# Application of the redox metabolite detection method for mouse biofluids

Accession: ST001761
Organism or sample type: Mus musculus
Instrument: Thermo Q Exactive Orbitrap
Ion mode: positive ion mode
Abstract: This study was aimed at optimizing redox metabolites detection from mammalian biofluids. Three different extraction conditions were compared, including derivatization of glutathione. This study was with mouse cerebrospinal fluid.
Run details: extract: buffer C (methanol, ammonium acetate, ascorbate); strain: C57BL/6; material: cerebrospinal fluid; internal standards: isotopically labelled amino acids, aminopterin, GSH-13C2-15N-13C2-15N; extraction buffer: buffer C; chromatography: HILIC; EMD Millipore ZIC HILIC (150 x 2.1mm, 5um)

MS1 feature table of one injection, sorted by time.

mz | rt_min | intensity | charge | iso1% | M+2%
147.101 | 9.17 | 9.3e4 | - | - | -
196.013 | 9.17 | 8.0e4 | - | - | -
430.064 | 9.17 | 7.8e4 | - | - | -
500.054 | 9.17 | 7.8e4 | - | - | -
97.028 | 9.17 | 6.7e4 | - | - | -
340.000 | 9.17 | 5.7e4 | - | - | -
128.018 | 9.17 | 5.7e4 | - | - | -
439.034 | 9.17 | 5.6e4 | - | - | -
215.157 | 9.17 | 5.2e4 | - | - | -
150.027 | 9.17 | 5.2e4 | - | - | -
324.023 | 9.17 | 4.0e4 | - | - | -
240.035 | 9.20 | 7.9e4 | - | - | -
486.072 | 9.20 | 7.0e4 | - | - | -
282.063 | 9.20 | 6.7e4 | - | - | -
393.082 | 9.20 | 5.1e4 | - | - | -
123.080 | 9.20 | 4.6e4 | - | - | -
214.986 | 9.22 | 9.9e4 | - | - | -
580.044 | 9.22 | 7.3e4 | - | - | -
432.045 | 9.22 | 7.1e4 | - | - | -
136.062 | 9.22 | 7.1e4 | - | - | -
418.064 | 9.22 | 5.9e4 | - | - | -
258.045 | 9.22 | 5.3e4 | - | - | -
327.078 | 9.22 | 5.1e4 | - | - | -
107.070 | 9.22 | 4.3e4 | - | - | -
85.052 | 9.25 | 1.1e5 | - | - | -
457.157 | 9.25 | 8.8e4 | - | - | -
282.221 | 9.25 | 7.8e4 | - | - | -
178.131 | 9.25 | 4.7e4 | - | - | -
229.235 | 9.25 | 4.0e4 | - | - | -
118.050 | 9.25 | 3.8e4 | - | - | -
581.052 | 9.27 | 1.1e5 | - | - | -
570.457 | 9.27 | 6.2e4 | - | - | -
304.248 | 9.27 | 5.7e4 | - | - | -
404.012 | 9.27 | 5.6e4 | - | - | -
174.992 | 9.27 | 4.6e4 | - | - | -
415.060 | 9.30 | 9.0e4 | - | - | -
80.049 | 9.30 | 6.5e4 | - | - | -
312.167 | 9.30 | 5.9e4 | - | - | -
141.091 | 9.30 | 5.1e4 | - | - | -
209.153 | 9.30 | 4.4e4 | - | - | -
173.201 | 9.30 | 3.5e4 | - | - | -
345.077 | 9.32 | 9.9e4 | - | - | -
252.997 | 9.32 | 9.5e4 | - | - | -
235.969 | 9.32 | 7.8e4 | - | - | -
297.040 | 9.32 | 6.3e4 | - | - | -
178.035 | 9.32 | 4.6e4 | - | - | -
315.127 | 9.35 | 1.1e5 | - | - | -
405.020 | 9.35 | 9.2e4 | - | - | -
103.955 | 9.35 | 5.5e4 | - | - | -
167.107 | 9.35 | 3.9e4 | - | - | -
237.018 | 9.35 | 3.1e4 | - | - | -
221.110 | 9.37 | 1.0e5 | - | - | -
133.061 | 9.37 | 9.5e4 | - | - | -
366.064 | 9.37 | 7.0e4 | - | - | -
416.373 | 9.37 | 6.6e4 | - | - | -
131.056 | 9.37 | 6.5e4 | - | - | -
471.105 | 9.37 | 6.3e4 | - | - | -
424.363 | 9.37 | 6.2e4 | - | - | -
160.181 | 9.37 | 6.2e4 | - | - | -
350.326 | 9.37 | 5.9e4 | - | - | -
394.352 | 9.37 | 5.4e4 | - | - | -
225.053 | 9.37 | 5.3e4 | - | - | -
468.389 | 9.37 | 4.3e4 | - | - | -
125.096 | 9.37 | 4.2e4 | - | - | -
595.035 | 9.37 | 4.1e4 | - | - | -
126.055 | 9.37 | 3.8e4 | - | - | -
589.031 | 9.37 | 3.7e4 | - | - | -
124.039 | 9.37 | 3.4e4 | - | - | -
186.160 | 9.37 | 3.4e4 | - | - | -
280.104 | 9.37 | 3.2e4 | - | - | -
180.159 | 9.37 | 2.9e4 | - | - | -
120.044 | 9.39 | 1.0e5 | - | - | -
263.002 | 9.39 | 8.5e4 | - | - | -
261.144 | 9.39 | 8.4e4 | - | - | -
239.148 | 9.39 | 7.8e4 | - | - | -
214.180 | 9.39 | 4.1e4 | - | - | -
232.169 | 9.39 | 3.8e4 | - | - | -
170.165 | 9.39 | 3.8e4 | - | - | -
236.977 | 9.42 | 9.7e4 | - | - | -
289.079 | 9.42 | 5.7e4 | - | - | -
301.998 | 9.42 | 3.7e4 | - | - | -
127.087 | 9.42 | 3.4e4 | - | - | -
186.185 | 9.42 | 3.1e4 | - | - | -
164.128 | 9.42 | 3.1e4 | - | - | -
238.111 | 9.42 | 2.8e4 | - | - | -
138.055 | 9.44 | 3.6e4 | - | - | -
135.080 | 9.44 | 3.5e4 | - | - | -
758.219 | 9.44 | 3.2e4 | - | - | -
238.180 | 9.44 | 2.9e4 | - | - | -
100.039 | 9.44 | 2.7e4 | - | - | -
128.071 | 9.44 | 2.6e4 | - | - | -
612.181 | 9.44 | 2.5e4 | - | - | -
380.972 | 9.47 | 4.0e4 | - | - | -
326.108 | 9.47 | 3.6e4 | - | - | -
348.089 | 9.47 | 3.2e4 | - | - | -
434.003 | 9.47 | 2.5e4 | - | - | -
412.999 | 9.49 | 1.1e5 | - | - | -
149.060 | 9.49 | 4.1e4 | - | - | -
280.027 | 9.49 | 3.7e4 | - | - | -
121.966 | 9.49 | 3.7e4 | - | - | -
